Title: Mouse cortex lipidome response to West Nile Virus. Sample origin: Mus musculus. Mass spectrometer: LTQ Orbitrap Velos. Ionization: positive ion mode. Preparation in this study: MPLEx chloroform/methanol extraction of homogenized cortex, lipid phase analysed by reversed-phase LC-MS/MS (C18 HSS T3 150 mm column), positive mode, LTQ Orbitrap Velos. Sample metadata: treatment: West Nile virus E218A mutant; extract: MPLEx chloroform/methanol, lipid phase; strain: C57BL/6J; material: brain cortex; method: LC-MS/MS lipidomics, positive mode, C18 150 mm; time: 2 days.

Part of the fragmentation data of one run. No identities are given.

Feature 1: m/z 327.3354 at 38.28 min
# > 50 %
250.9472
# 15–50 %
309.2293, 281.3412
# 4–15 %
310.2321, 291.2655, 284.9872, 267.1729, 253.1881, 196.9340, 175.0033, 133.0388, 97.1021
# ≤ 4 %
318.8852, 282.9965, 244.9399, 242.0789, 213.1949, 201.2120, 159.0417, 125.1123

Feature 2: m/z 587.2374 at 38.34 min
# > 50 %
570.1831
# 15–50 %
569.1566
# 4–15 %
341.9763, 339.9738, 212.2233, 211.0854
# ≤ 4 %
340.9698, 213.1676

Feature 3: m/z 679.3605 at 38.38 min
# > 50 %
661.1909, 623.2663, 556.5291, 531.3052, 223.1198
# 15–50 %
662.5663, 661.9218, 643.7548, 634.7820, 633.7715, 615.3974, 528.4716, 513.1475, 506.2163, 505.4938, 491.4114, 469.4221, 406.4109, 405.0719, 398.9481, 393.0112, 388.0246, 369.2003, 342.2014, 333.0745, 325.0672, 256.3188, 155.0449

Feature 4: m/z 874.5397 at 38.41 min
# > 50 %
856.5452, 689.5094
# 15–50 %
787.4802
# 4–15 %
831.6420, 815.4652, 808.4885, 788.6047, 786.8359, 712.7362
# ≤ 4 %
867.8429, 866.6119, 865.3486, 857.2278, 846.4767, 842.7738, 817.4464, 813.3750, 769.5311, 749.5970, 707.5726, 671.7309, 660.5640, 563.3133, 530.1945, 283.2189

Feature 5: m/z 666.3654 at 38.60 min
# > 50 %
621.3087
# 15–50 %
509.1840
# 4–15 %
565.2462, 453.1207, 433.1522, 335.1755, 279.1139, 271.2051, 223.0503
# ≤ 4 %
215.1427

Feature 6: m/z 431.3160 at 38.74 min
# > 50 %
414.2992, 348.2115, 320.8893
# 15–50 %
318.9120, 206.0314
# 4–15 %
210.8951, 208.9090, 170.1138
# ≤ 4 %
415.3356, 395.2144, 342.9609, 292.3073, 228.2296, 226.2572

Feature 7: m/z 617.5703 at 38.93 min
# > 50 %
559.6093, 547.0833
# 15–50 %
600.3038, 599.3530, 560.4666, 558.4726, 557.4230, 531.4165, 521.7377, 509.3505, 434.4024, 410.3883, 335.1467, 131.0081
# 4–15 %
555.9959, 543.3256, 529.3490, 523.2625, 519.4958, 373.0175, 345.8481, 327.2665, 311.2446, 277.1543, 259.1938, 239.1779, 223.1590, 168.9456

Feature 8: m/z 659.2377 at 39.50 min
# > 50 %
294.2249, 293.3112, 291.9498, 275.1037, 273.9927
# 15–50 %
641.4725, 456.2263, 455.1880, 276.1366, 204.1836
# 4–15 %
640.6221, 628.8619, 613.5859, 605.5437, 598.3959, 589.2594, 418.9998, 373.2753, 361.3649, 290.3220, 256.1954, 230.0006, 166.9932
# ≤ 4 %
530.6514, 440.3496, 306.1613, 205.9672, 186.1382

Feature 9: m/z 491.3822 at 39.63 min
# > 50 %
491.3786
# 15–50 %
473.4269
# 4–15 %
474.3921
# ≤ 4 %
482.7198, 447.4432, 446.4853, 445.5032, 433.4411, 431.3540, 419.3322, 415.0680, 406.7867, 403.2995, 401.4555, 393.3310, 372.3624, 362.1648, 361.2558, 360.0872, 329.9969, 314.0847, 308.2976, 307.2309, 294.2158, 239.1178, 209.9750, 155.0926, 151.1629

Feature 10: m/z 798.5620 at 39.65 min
# > 50 %
780.5750, 739.5129
# 15–50 %
755.6754, 657.6134, 184.0531
# 4–15 %
781.5394, 615.6007, 613.6180, 607.5391
# ≤ 4 %
770.6172, 769.2970, 762.3806, 742.3328, 740.4050, 703.6262, 675.6036, 655.6646, 639.6229, 629.3593, 616.5327, 604.6580, 600.4374, 544.3564, 533.2263, 531.3468, 477.5063, 390.2653, 314.1863

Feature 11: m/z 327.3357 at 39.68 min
# > 50 %
98.9840
# 15–50 %
174.9917
# 4–15 %
264.1721, 250.9982, 233.0340, 223.7686, 175.1508, 153.0692, 142.8144
# ≤ 4 %
324.0620, 105.0709

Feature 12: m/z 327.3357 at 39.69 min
# > 50 %
250.9520
# 15–50 %
309.1976, 281.3224
# 4–15 %
319.1335, 310.1544, 285.2230, 269.0659, 268.2687, 267.2180, 175.0176
# ≤ 4 %
299.2487, 271.1869, 253.2442, 239.0984, 217.1468, 212.9091, 197.2009, 163.0942

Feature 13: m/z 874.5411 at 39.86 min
# > 50 %
689.5089, 207.9973
# 15–50 %
283.2609, 264.2675, 255.2309, 227.2004, 184.0730
# 4–15 %
671.5020, 551.1781, 430.6635, 360.2662, 311.2940, 265.7794, 265.2700, 120.9661, 109.0847, 106.8685

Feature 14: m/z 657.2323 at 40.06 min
# > 50 %
292.0540, 274.1179
# 15–50 %
639.5884, 454.1453, 366.1443, 204.0602
# 4–15 %
638.6545, 599.3049, 560.5986, 558.5861, 551.2906, 545.0744, 429.4895, 399.2781, 372.3263, 350.1823, 331.2481, 327.2562, 291.2367, 283.1277, 186.1223
# ≤ 4 %
421.0217, 363.2485, 318.3947, 315.2515, 269.0551, 256.1148, 167.0617

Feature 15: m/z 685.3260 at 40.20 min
# > 50 %
430.1575, 429.0993
# 15–50 %
676.1396, 668.5133, 667.5248, 625.3115, 564.6688, 354.9952
# 4–15 %
640.2706, 638.6799, 626.5997, 610.1491, 600.4335, 557.7961, 551.5652, 533.1927, 523.6826, 356.1455, 342.1344, 341.0344, 331.0279, 327.3361, 323.1183, 301.0221, 295.1001, 282.0964, 281.1034, 257.1849

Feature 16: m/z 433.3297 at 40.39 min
# > 50 %
322.9038, 320.9144, 289.0978, 275.0748, 141.0505, 127.0558
# 15–50 %
307.1574, 293.1909
# 4–15 %
416.3781, 415.3805, 319.0008, 210.9756, 209.0572, 149.0650
# ≤ 4 %
396.9799, 344.3839, 319.9081

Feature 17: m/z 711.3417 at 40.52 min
# > 50 %
264.2678
# 4–15 %
672.0526, 642.7303, 615.2242, 615.1884, 493.4332, 462.0599, 396.7003, 380.7076, 343.0410, 327.1945, 314.1895, 282.2794, 265.2703, 227.2006, 220.0596, 184.0721, 183.1619, 145.0865, 106.8685, 97.0384

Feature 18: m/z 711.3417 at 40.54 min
# > 50 %
612.6704, 530.6291, 264.1866
# 15–50 %
694.3965, 693.6331, 626.1384, 613.4786, 548.5636, 532.6254, 531.6574
# 4–15 %
697.1997, 679.8599, 675.5718, 669.1488, 666.3658, 639.4425, 637.2919, 619.5283, 617.3995, 591.5385, 590.4866, 569.8734, 483.3573, 455.2497, 444.5074, 337.3412, 282.2576, 208.0009

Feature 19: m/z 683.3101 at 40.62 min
# > 50 %
666.1287, 665.1482, 638.3643, 627.2970, 502.6654
# 15–50 %
658.2701, 640.1536, 639.3894, 624.1890, 623.5474, 619.6439, 611.4592, 599.0215, 585.7415, 581.4673, 573.3683, 567.3367, 563.5680, 562.6964, 521.5242, 514.6844, 503.4178, 490.5066, 409.2603, 397.3781, 343.1095, 320.2775, 283.2968

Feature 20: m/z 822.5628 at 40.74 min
# > 50 %
804.5842
# 15–50 %
586.3567, 183.9735
# 4–15 %
779.6669, 766.5405, 763.5406, 699.5463, 681.4912, 604.2802, 491.3815, 382.1356, 368.1780, 325.2229
# ≤ 4 %
791.4796, 786.6588, 778.7693, 760.1016, 735.5912, 700.4597, 690.3777, 684.4419, 682.2097, 655.7620, 496.3877, 386.1696

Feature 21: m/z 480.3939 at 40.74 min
# > 50 %
480.4004
# 15–50 %
174.1484
# 4–15 %
196.1297
# ≤ 4 %
475.1129, 467.1087, 379.0488, 339.2889, 249.7411, 210.7892, 175.1514, 163.8998, 156.1389, 152.9067, 128.9532, 114.9921

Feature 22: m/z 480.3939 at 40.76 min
# > 50 %
435.3146
# 4–15 %
462.1984, 434.3234
# ≤ 4 %
463.3328

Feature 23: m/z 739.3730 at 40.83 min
# > 50 %
721.5880, 720.4761, 598.5760, 597.4794, 375.2380
# 15–50 %
694.4103, 675.5979, 641.6744, 640.7275, 615.6171, 614.5377, 313.2614
# 4–15 %
730.4816, 722.3979, 695.5443, 691.8220, 657.6632, 626.5323, 625.3926, 606.2047, 559.6273, 558.6674, 509.4522, 459.3379, 376.3386, 329.1840, 292.2198, 214.1751

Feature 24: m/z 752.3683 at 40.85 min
# > 50 %
653.6012, 610.5490
# 15–50 %
734.6987, 733.5916, 719.4014, 692.3315, 691.3521, 654.6528, 611.5753, 473.4164, 393.3721, 183.8987
# 4–15 %
722.7767, 716.8774, 707.9078, 675.6082, 671.2931, 651.7595, 636.7095, 631.4545, 609.1807, 561.5719, 530.5648, 457.4320, 449.3623, 447.2670, 439.1480, 361.3422

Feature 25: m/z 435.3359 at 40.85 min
# > 50 %
154.1222, 98.9841
# 15–50 %
171.1487
# 4–15 %
210.9497
# ≤ 4 %
208.9524, 109.1010, 100.9885

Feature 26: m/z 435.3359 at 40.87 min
# > 50 %
322.9079
# 15–50 %
418.3788, 324.8867, 320.8698, 291.2997, 290.2912, 171.1913
# 4–15 %
417.3744, 323.9622, 322.2804, 309.2712, 294.2496, 289.1641, 277.2446, 276.1520, 212.9668, 210.8760, 154.1519, 142.1203, 128.0575, 127.1619
# ≤ 4 %
390.4694, 375.4045, 325.9104, 295.2599, 275.1503, 209.0266, 85.1168

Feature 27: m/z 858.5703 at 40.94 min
# > 50 %
207.9974
# 15–50 %
673.5134, 651.5333, 120.9657
# 4–15 %
771.4853, 509.2008, 184.0728, 110.0208
# ≤ 4 %
760.4421, 145.1014, 119.0850, 109.1009, 105.0695

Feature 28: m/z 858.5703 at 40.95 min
# > 50 %
673.5065
# 15–50 %
771.5170, 760.4487, 651.5643
# 4–15 %
840.7327, 799.7732, 691.5590, 672.7994, 509.1716, 207.9310
# ≤ 4 %
800.6337, 773.7946, 772.7062, 674.4487, 671.8845, 660.5284

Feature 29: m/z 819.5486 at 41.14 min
# > 50 %
801.5250, 634.6367
# 15–50 %
802.6819, 776.4277, 775.5133, 759.2836, 721.6017, 678.6593, 635.7465, 619.9694, 616.3726
# 4–15 %
810.0284, 787.6078, 777.3473, 771.5500, 765.7267, 760.6790, 745.3680, 732.6125, 719.4568, 689.7390, 624.7186, 583.5249, 537.2320, 507.4538, 468.9646, 425.1819, 265.0889

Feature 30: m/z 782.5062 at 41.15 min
# > 50 %
219.1735
# 15–50 %
346.1748, 303.1693, 260.1636, 184.0727

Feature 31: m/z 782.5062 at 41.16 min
# > 50 %
564.3047
# 15–50 %
346.1159, 260.1580
# 4–15 %
764.6171, 723.5968, 641.4537, 303.2101, 219.0837, 184.1012
# ≤ 4 %
563.1246

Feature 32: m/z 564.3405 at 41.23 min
# > 50 %
219.1737
# 15–50 %
346.1751, 260.1637

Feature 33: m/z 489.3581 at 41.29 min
# > 50 %
472.3413, 471.3466
# 15–50 %
473.3259, 406.2739, 350.3051
# 4–15 %
388.2657, 208.0251, 206.0645
# ≤ 4 %
407.2275, 351.3750, 294.3292

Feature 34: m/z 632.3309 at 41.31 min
# > 50 %
614.5925, 547.1370
# 15–50 %
610.2029, 599.4349, 587.3926, 576.3174, 574.6600, 573.7211, 569.7906, 547.7692, 545.4072, 544.5233, 542.5602, 531.2883, 527.2482, 522.8851, 348.2865, 141.0055
# 4–15 %
603.5576, 499.3640, 472.2538, 465.2119, 447.3713, 405.2563, 334.2375, 275.3374, 267.1692, 248.3079

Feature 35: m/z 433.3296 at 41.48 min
# > 50 %
289.1031, 275.0269, 141.0841
# 15–50 %
322.9229, 320.8833, 307.1971, 293.2493, 127.0810
# 4–15 %
149.0314, 99.0757
# ≤ 4 %
415.4007, 319.8470, 318.9282, 288.0608, 210.9413

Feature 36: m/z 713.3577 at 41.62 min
# > 50 %
650.2322
# 15–50 %
695.6108, 615.3076
# 4–15 %
703.7548, 696.2777, 694.7798, 669.7518, 668.8489, 655.2869, 654.5885, 653.5447, 651.1740, 639.5073, 627.8628, 620.3048, 593.6575, 589.5321, 577.2883, 533.5873, 450.6751, 441.4978, 431.0912, 393.3974, 385.9417, 341.1665, 284.3377, 227.2297, 216.0782

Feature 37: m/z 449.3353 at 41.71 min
# > 50 %
431.2406
# 15–50 %
433.1213, 432.4456, 404.2722, 389.4439
# 4–15 %
421.1747, 417.0719, 413.4453, 405.0070, 403.2690, 398.4169, 388.3304, 367.0587, 365.0146, 358.8611, 351.2064, 336.3300, 308.8363, 241.2616, 218.9377, 200.1937, 185.1571, 184.0742, 177.1677, 168.1157, 165.0149, 155.0979, 111.0034

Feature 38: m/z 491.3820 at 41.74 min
# > 50 %
491.3784, 474.3739, 473.3726
# 15–50 %
446.3460, 408.2660, 350.3488
# 4–15 %
445.4419, 390.3279, 210.0256, 208.1099
# ≤ 4 %
472.3604, 352.3977, 351.3840, 181.1141

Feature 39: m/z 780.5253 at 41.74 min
# > 50 %
184.0728
# 4–15 %
664.4141, 639.5017, 628.9649, 457.3161, 454.2299, 420.7788, 339.2914, 325.6553, 313.2739, 118.8774, 95.0850
# ≤ 4 %
497.6618, 258.0062, 173.8710, 109.8757

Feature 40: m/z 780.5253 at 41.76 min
# > 50 %
639.5991
# 15–50 %
762.6067, 737.5135, 719.5546
# 4–15 %
763.7408, 759.6747, 752.7081, 750.8870, 724.3612, 722.7015, 721.6599, 700.6997, 682.6305, 657.4076, 595.5394, 499.4954, 494.4254, 483.0183, 468.4695, 184.1036
# ≤ 4 %
772.0509, 706.5415, 625.6700, 600.9215, 550.4528, 462.5558, 342.2928, 340.3918

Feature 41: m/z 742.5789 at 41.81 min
# > 50 %
601.5813
# 15–50 %
724.4657
# 4–15 %
697.4141, 679.3324, 644.4402, 599.4268, 562.5652, 524.1680
# ≤ 4 %
725.4210, 698.2531, 682.5432, 664.6160, 438.3263

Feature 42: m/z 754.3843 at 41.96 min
# > 50 %
735.6011, 656.7106, 655.6957
# 15–50 %
737.0635, 721.6428, 696.1807, 695.4247, 694.1984, 676.5443, 668.5664, 667.4397, 626.5631, 622.4437, 621.2845, 499.3232, 370.1679, 184.0163
# 4–15 %
679.3398, 640.8107, 612.4531, 496.2305, 491.5283, 417.1429, 412.0600, 387.1949, 364.4071, 315.2885, 275.3328

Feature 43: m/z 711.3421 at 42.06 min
# > 50 %
694.4358
# 15–50 %
692.6180, 530.3585
# 4–15 %
693.5939, 682.3894, 664.1227, 639.1863, 634.8153, 623.3452, 613.8717, 612.7963, 575.6158, 481.4622, 391.1212
# ≤ 4 %
691.0723, 683.4491, 680.5565, 651.6018, 637.8253, 629.3922, 582.9402, 556.6937, 548.4391, 532.7690, 449.3131, 264.3090, 227.0162, 211.0924

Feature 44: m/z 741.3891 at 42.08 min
# > 50 %
681.6697
# 15–50 %
723.3660, 722.5315, 695.5466, 678.0232, 659.4890, 643.5093, 642.6433, 600.6424, 599.4174, 437.2861
# 4–15 %
697.3776, 640.6345, 621.6765, 564.9158, 525.0681, 504.5078, 497.4164, 484.1833, 473.0821, 463.1240, 443.2073, 433.9036, 414.9487, 385.3861, 371.0253, 341.2470, 311.3132

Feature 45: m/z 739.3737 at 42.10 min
# > 50 %
680.5704
# 15–50 %
722.7178, 720.7031, 710.3384, 696.6936, 695.5486, 694.4479, 679.4598, 677.3295, 675.5824, 654.9186, 654.2620, 651.3817, 641.5645, 639.9867, 615.5663, 597.5744, 547.4683, 492.6736, 490.6784, 449.2476, 425.3540, 395.3973, 275.0583
# 4–15 %
705.5347, 657.3032, 638.3796, 173.1813

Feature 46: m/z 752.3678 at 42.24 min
# > 50 %
733.6074, 692.5435, 654.3789, 653.5651
# 15–50 %
734.4933, 709.5427, 706.3013, 693.6677, 691.1478, 688.7704, 667.3303, 665.6704, 651.6732, 636.8912, 611.5491, 610.8327, 604.4766, 598.4202, 595.5446, 593.5270, 571.7615, 563.4843, 496.3817, 389.3584, 368.4232, 359.2145, 185.0036, 184.1020

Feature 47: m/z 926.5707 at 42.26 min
# > 50 %
839.4561
# 15–50 %
509.2025
# 4–15 %
666.5093, 511.2141, 510.2058, 286.9891, 283.0175
# ≤ 4 %
868.5002, 866.5037, 840.4572, 473.7208, 229.9796, 142.9479, 124.9372

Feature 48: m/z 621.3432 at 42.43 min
# > 50 %
621.3471
# 15–50 %
415.1786
# 4–15 %
337.1918, 239.0824, 229.0981, 225.0670
# ≤ 4 %
565.2859, 509.1855, 453.1219, 433.1530, 351.2075, 335.1763, 295.1453, 285.1604, 281.1293, 279.1143, 271.2053, 228.2037, 227.1997, 223.0518, 215.1418, 173.0356, 161.0959, 149.0358, 147.1166

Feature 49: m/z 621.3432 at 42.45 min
# > 50 %
621.3380, 415.1561
# 4–15 %
565.3304, 337.2457, 239.0385, 229.0019, 225.0430
# ≤ 4 %
509.2242, 433.2824, 351.1996, 295.1835, 281.0627, 172.9844, 161.0344

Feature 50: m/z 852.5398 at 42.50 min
# > 50 %
667.5779
# 15–50 %
834.4688, 765.4646, 183.9455
# 4–15 %
754.7025, 747.6337, 666.6121
# ≤ 4 %
838.7887, 835.4385, 793.5874, 767.4717, 665.8224, 649.6661, 568.2578, 508.2501, 286.8873

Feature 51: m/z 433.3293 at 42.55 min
# > 50 %
322.9087, 320.8996, 289.1776, 275.0398
# 15–50 %
148.9156, 141.1470, 127.0744
# 4–15 %
415.8485, 321.9825, 318.8567, 307.2503, 293.1776, 210.9925
# ≤ 4 %
320.0927, 208.9886
